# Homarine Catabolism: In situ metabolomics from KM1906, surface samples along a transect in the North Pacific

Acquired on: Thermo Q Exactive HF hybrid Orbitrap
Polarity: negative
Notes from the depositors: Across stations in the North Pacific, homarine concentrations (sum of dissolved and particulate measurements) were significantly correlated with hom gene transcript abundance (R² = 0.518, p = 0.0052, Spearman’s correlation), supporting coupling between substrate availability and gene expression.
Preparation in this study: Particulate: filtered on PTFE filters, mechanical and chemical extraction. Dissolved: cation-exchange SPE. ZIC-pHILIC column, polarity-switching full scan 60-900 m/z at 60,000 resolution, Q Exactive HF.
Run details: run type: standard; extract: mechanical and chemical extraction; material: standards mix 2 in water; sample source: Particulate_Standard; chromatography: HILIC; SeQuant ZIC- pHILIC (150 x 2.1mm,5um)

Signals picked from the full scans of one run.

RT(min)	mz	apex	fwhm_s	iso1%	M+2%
7.86	185.154	6.8e4	9	-	-
7.86	215.009	6.2e4	14	-	-
7.86	105.935	5.8e4	22	-	-
7.88	277.053	2.0e5	10	-	-
7.88	139.022	7.2e4	12	-	-
7.88	219.175	5.7e4	9	-	-
7.89	107.035	4.2e5	4	-	-
7.89	211.912	1.4e5	9	-	-
7.89	61.017	1.1e5	24	-	-
7.89	189.077	9.6e4	35	-	-
7.89	159.017	7.0e4	12	-	-
7.89	210.931	6.6e4	5	-	-
7.91	214.081	4.2e5	30	-	-
7.91	389.966	4.0e5	14	-	-
7.91	156.943	9.4e4	8	-	-
7.91	349.111	8.3e4	15	-	-
7.91	339.904	7.7e4	45	-	-
7.91	333.970	6.6e4	13	-	-
7.91	122.024	5.8e4	6	-	-
7.92	137.986	5.8e4	11	-	-
7.94	140.026	7.8e4	14	-	-
7.94	109.941	6.5e4	11	-	-
7.96	241.217	5.3e4	10	-	-
7.97	560.875	1.2e5	39	-	-
7.97	124.990	6.2e4	5	-	-
7.99	145.051	1.5e5	6	-	-
7.99	68.013	9.6e4	11	-	-
7.99	163.061	9.0e4	6	-	-
7.99	81.045	6.3e4	9	-	-
8.00	92.049	2.0e5	61	-	-
8.00	212.017	1.2e5	43	-	-
8.00	165.040	5.5e4	10	-	-
8.02	212.130	1.1e5	7	-	-
8.02	359.113	8.1e4	15	-	-
8.02	206.163	7.0e4	21	-	-
8.03	79.956	3.2e5	19	-	-
8.03	158.000	9.2e4	17	-	-
8.03	87.008	7.6e4	28	-	-
8.03	265.148	5.8e4	9	-	-
8.06	107.035	4.1e5	4	-	-
8.06	131.035	1.0e5	12	-	-
8.06	105.935	7.2e4	23	-	-
8.06	174.961	5.8e4	9	-	-
8.08	136.990	1.9e5	12	-	-
8.08	176.983	1.7e5	18	-	-
8.08	316.014	1.1e5	12	-	-
8.08	216.976	7.5e4	9	-	-
8.09	156.000	2.9e5	17	-	-
8.09	110.035	1.6e5	8	-	-
8.09	407.944	1.4e5	12	-	-
8.09	329.967	5.4e4	14	-	-
8.09	124.003	5.2e4	20	-	-
8.09	215.082	4.9e4	15	-	-
8.11	79.956	3.1e5	13	-	-
8.11	408.941	9.9e4	17	-	-
8.11	143.070	7.1e4	16	-	-
8.12	330.964	5.5e4	9	-	-
8.12	112.998	4.8e4	11	-	-
8.14	332.993	1.6e5	9	-	-
8.14	227.070	1.1e5	12	-	-
8.15	328.967	4.3e5	19	-	-
8.17	109.040	3.5e5	9	-	-
8.17	82.029	1.1e5	5	-	-
8.17	65.997	9.4e4	9	-	-
8.17	121.051	7.7e4	7	-	-
8.17	326.061	7.2e4	13	-	-
8.17	103.998	5.7e4	12	-	-
8.17	114.019	5.4e4	5	-	-
8.18	107.035	3.4e5	8	-	-
8.18	132.056	2.4e5	6	-	-
8.18	484.922	1.1e5	15	-	-
8.18	130.040	1.0e5	9	-	-
8.18	65.013	9.9e4	9	-	-
8.18	320.047	9.1e4	29	-	-
8.18	105.045	7.5e4	11	-	-
8.18	107.024	6.5e4	5	-	-
8.18	152.046	5.4e4	16	-	-
8.20	110.035	2.4e5	12	-	-
8.21	264.060	3.1e5	17	-	-
8.21	61.001	2.7e5	19	-	-
8.21	215.009	8.2e4	24	-	-
8.21	63.961	5.9e4	40	-	-
8.23	367.172	1.3e5	19	-	-
8.23	151.025	1.1e5	16	-	-
8.23	188.938	5.7e4	16	-	-
8.24	227.069	8.0e4	17	-	-
8.24	188.092	7.8e4	30	-	-
8.24	147.085	7.7e4	14	-	-
8.24	198.954	5.9e4	10	-	-
8.26	234.932	5.3e4	16	-	-
8.30	61.001	2.4e5	4	-	-
8.30	304.053	1.0e5	21	-	-
8.30	61.017	1.0e5	12	-	-
8.32	243.075	6.7e4	15	-	-
8.32	72.008	6.1e4	5	-	-
8.32	192.911	6.0e4	10	-	-
8.33	100.039	1.9e5	50	-	-
8.33	109.941	8.2e4	9	-	-
8.33	99.008	7.6e4	5	-	-
8.33	221.154	5.7e4	13	-	-
